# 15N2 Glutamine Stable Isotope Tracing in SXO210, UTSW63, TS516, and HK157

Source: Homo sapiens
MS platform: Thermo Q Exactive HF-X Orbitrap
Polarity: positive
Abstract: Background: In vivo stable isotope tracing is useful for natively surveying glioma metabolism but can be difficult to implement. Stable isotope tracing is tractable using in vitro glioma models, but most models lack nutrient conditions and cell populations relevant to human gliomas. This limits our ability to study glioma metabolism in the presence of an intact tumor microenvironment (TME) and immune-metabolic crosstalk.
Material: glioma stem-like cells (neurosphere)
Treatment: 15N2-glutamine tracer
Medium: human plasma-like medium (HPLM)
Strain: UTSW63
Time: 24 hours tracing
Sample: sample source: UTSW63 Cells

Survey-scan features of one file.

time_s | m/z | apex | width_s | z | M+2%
467 | 257.136 | 1.7e5 | 6 | - | -
467 | 203.931 | 1.7e5 | 7 | - | -
467 | 428.035 | 1.7e5 | 10 | - | -
467 | 473.943 | 1.3e5 | 6 | - | -
467 | 334.952 | 1.1e5 | 8 | - | -
467 | 146.092 | 1.0e5 | 10 | - | -
467 | 300.859 | 9.3e4 | 9 | - | -
467 | 481.948 | 9.1e4 | 7 | - | -
467 | 366.900 | 7.8e4 | 7 | - | -
467 | 497.922 | 7.0e4 | 6 | - | -
467 | 156.983 | 6.7e4 | 10 | - | -
467 | 408.884 | 6.4e4 | 7 | - | -
467 | 757.970 | 6.3e4 | 6 | - | -
467 | 113.253 | 5.8e4 | 10 | - | -
467 | 125.071 | 5.5e4 | 13 | - | -
469 | 136.061 | 2.0e5 | 46 | - | -
469 | 245.915 | 1.3e5 | 3 | - | -
469 | 431.084 | 1.1e5 | 18 | - | -
469 | 811.110 | 1.0e5 | 5 | - | -
469 | 75.056 | 9.3e4 | 9 | - | -
469 | 93.021 | 5.0e4 | 23 | - | -
469 | 134.117 | 4.7e4 | 20 | - | -
470 | 338.035 | 2.3e5 | 3 | - | -
470 | 147.067 | 1.2e5 | 9 | - | -
470 | 147.086 | 1.2e5 | 5 | - | -
470 | 580.021 | 1.0e5 | 9 | - | -
470 | 178.058 | 4.2e4 | 6 | - | -
471 | 375.064 | 2.5e5 | 5 | - | -
471 | 147.073 | 2.4e5 | 9 | - | -
471 | 702.069 | 2.0e5 | 10 | 1 | -
471 | 359.090 | 1.9e5 | 5 | - | -
471 | 151.047 | 1.6e5 | 6 | - | -
471 | 524.055 | 1.6e5 | 10 | - | -
471 | 225.053 | 9.3e4 | 9 | - | -
471 | 152.031 | 9.1e4 | 6 | - | -
471 | 382.043 | 9.0e4 | 23 | - | -
471 | 205.129 | 8.5e4 | 7 | - | -
471 | 790.069 | 8.2e4 | 8 | - | -
471 | 124.039 | 5.0e4 | 25 | - | -
471 | 266.969 | 4.5e4 | 6 | - | -
